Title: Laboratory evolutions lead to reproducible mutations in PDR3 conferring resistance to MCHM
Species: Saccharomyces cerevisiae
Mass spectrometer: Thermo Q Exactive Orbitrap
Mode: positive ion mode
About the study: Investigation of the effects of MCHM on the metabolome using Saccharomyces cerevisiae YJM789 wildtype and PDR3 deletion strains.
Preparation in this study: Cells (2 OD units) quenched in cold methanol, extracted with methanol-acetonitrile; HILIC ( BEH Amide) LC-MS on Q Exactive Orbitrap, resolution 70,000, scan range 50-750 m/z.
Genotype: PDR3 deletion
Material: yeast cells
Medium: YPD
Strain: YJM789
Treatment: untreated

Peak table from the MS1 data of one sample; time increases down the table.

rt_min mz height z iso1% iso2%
2.52 197.101 1.6e6 - - -
2.52 178.059 6.3e5 - - -
2.52 371.213 4.8e5 - - -
2.52 136.056 4.8e5 - - -
2.52 86.073 3.5e5 - - -
2.52 427.095 3.2e5 - - -
2.52 176.563 3.0e5 - - -
2.52 131.129 2.9e5 - - -
2.52 114.103 2.1e5 - - -
2.54 205.073 1.0e6 - - -
2.54 209.127 8.5e5 - - -
2.54 263.635 5.4e5 - - -
2.54 111.056 3.9e5 - - -
2.54 243.650 3.0e5 - - -
2.54 124.040 2.7e5 - - -
2.54 111.522 1.4e5 - - -
2.55 128.077 1.9e6 - - -
2.55 257.161 1.2e6 - - -
2.55 127.069 8.7e5 - - -
2.55 327.191 4.5e5 - - -
2.55 158.111 4.4e5 - - -
2.55 229.653 3.8e5 - - -
2.55 148.590 3.5e5 - - -
2.55 419.192 3.3e5 - - -
2.55 212.116 3.0e5 - - -
2.55 205.108 1.8e5 - - -
2.55 106.046 1.6e5 - - -
2.56 67.055 1.6e6 - - -
2.56 114.595 1.6e6 - - -
2.56 450.251 1.2e6 2 42 -
2.56 110.522 1.2e6 - - -
2.56 408.199 8.3e5 - - -
2.56 317.219 8.2e5 - - -
2.56 192.106 7.0e5 - - -
2.56 92.586 6.8e5 - - -
2.56 115.586 5.2e5 - - -
2.56 171.574 4.8e5 - - -
2.56 179.626 4.1e5 - - -
2.56 195.129 3.9e5 - - -
2.56 138.099 3.5e5 - - -
2.56 447.227 2.7e5 - - -
2.56 239.149 2.5e5 - - -
2.56 347.138 2.0e5 - - -
2.58 72.073 1.4e6 - - -
2.58 181.126 1.3e6 2 17 -
2.58 101.108 1.2e6 - - -
2.58 223.626 8.7e5 - - -
2.58 314.674 8.4e5 2 30 -
2.58 391.186 6.2e5 - - -
2.58 51.560 5.8e5 - - -
2.58 222.645 5.2e5 - - -
2.58 249.619 4.8e5 - - -
2.58 247.038 4.1e5 - - -
2.58 236.642 3.9e5 - - -
2.58 82.066 3.2e5 - - -
2.58 361.245 3.1e5 - - -
2.58 131.084 2.8e5 - - -
2.58 446.243 2.6e5 - - -
2.58 135.600 2.3e5 - - -
2.58 72.070 2.0e5 - - -
2.58 63.045 1.8e5 - - -
2.59 195.603 1.4e6 - - -
2.59 137.091 1.2e6 - - -
2.59 100.592 9.7e5 - - -
2.59 275.071 6.0e5 - - -
2.59 250.153 6.0e5 - - -
2.59 361.183 6.0e5 - - -
2.59 134.094 4.9e5 - - -
2.59 156.587 4.8e5 - - -
2.59 121.105 3.2e5 - - -
2.59 390.198 3.0e5 - - -
2.59 230.642 3.0e5 - - -
2.60 238.609 2.0e6 - - -
2.60 476.210 3.2e5 - - -
2.60 235.170 3.0e5 - - -
2.60 171.113 2.8e5 - - -
2.60 499.299 2.4e5 - - -
2.60 262.173 2.0e5 - - -
2.60 168.016 1.7e5 - - -
2.60 400.255 1.6e5 - - -
2.60 189.087 1.6e5 - - -
2.60 319.285 1.5e5 - - -
2.62 224.606 2.0e6 - - -
2.62 166.108 2.0e6 2 16 -
2.62 160.085 9.2e5 - - -
2.62 121.069 8.5e5 - - -
2.62 338.183 6.7e5 - - -
2.62 169.595 6.5e5 - - -
2.62 472.708 5.5e5 2 40 -
2.62 167.093 5.1e5 - - -
2.62 241.130 4.1e5 - - -
2.62 448.204 3.9e5 - - -
2.62 260.172 3.6e5 - - -
2.62 383.719 3.1e5 - - -
2.62 459.600 2.4e5 - - -
2.62 341.267 2.1e5 - - -
2.62 114.067 2.1e5 - - -
2.62 724.882 2.0e5 - - -
2.63 202.598 1.1e6 - - -
2.63 331.209 9.8e5 - - -
